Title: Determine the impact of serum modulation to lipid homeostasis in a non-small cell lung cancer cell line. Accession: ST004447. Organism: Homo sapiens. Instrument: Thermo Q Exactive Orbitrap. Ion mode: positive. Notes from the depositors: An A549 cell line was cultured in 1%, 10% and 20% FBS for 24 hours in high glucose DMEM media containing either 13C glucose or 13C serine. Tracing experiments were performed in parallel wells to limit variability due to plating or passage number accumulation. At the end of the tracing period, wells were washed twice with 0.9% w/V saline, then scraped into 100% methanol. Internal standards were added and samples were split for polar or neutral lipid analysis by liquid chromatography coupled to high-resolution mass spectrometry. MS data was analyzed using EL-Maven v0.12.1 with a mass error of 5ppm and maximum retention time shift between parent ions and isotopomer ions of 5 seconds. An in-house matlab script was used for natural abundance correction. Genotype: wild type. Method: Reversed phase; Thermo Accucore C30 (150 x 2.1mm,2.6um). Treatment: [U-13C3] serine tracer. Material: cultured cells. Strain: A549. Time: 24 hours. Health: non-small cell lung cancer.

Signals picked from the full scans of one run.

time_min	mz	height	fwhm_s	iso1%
15.82	724.548	2.0e5	11	37
15.83	411.093	9.0e4	136	-
15.85	752.522	6.6e5	10	43
15.85	649.401	3.1e5	7	49
15.85	477.466	1.3e5	7	34
15.85	862.558	8.5e4	18	-
15.88	687.543	1.1e5	13	39
15.91	283.069	2.5e5	237	-
15.93	354.373	1.0e5	8	-
15.94	524.540	1.3e5	6	34
15.94	501.463	1.2e5	8	-
15.94	828.252	9.2e4	9	-
15.95	496.508	4.5e5	6	29
15.95	479.482	4.1e5	7	34
15.95	327.141	8.5e4	259	-
15.96	791.307	5.3e5	6	34
15.96	774.280	2.4e5	6	31
15.96	636.496	1.9e5	12	38
15.96	819.338	1.1e5	6	-
15.97	823.296	2.2e5	11	-
15.98	796.262	1.1e5	6	-
15.99	726.485	1.0e5	6	50
16.00	647.422	4.5e5	6	42
16.00	717.553	3.4e5	8	36
16.01	828.553	2.4e5	12	48
16.01	758.285	1.1e5	6	-
16.01	683.530	9.0e4	10	-
16.02	793.323	1.3e5	5	-
16.06	566.456	2.6e5	12	38
16.06	690.506	1.6e5	20	-
16.06	549.524	1.2e5	11	-
16.08	526.519	2.8e5	8	37
16.08	566.552	2.1e5	9	34
16.08	531.474	1.9e5	8	39
16.08	509.492	1.1e5	8	-
16.09	780.539	6.3e5	23	-
16.09	750.564	5.8e5	9	47
16.09	662.511	2.3e5	21	45
16.09	700.491	1.4e5	8	-
16.10	812.543	3.0e5	8	44
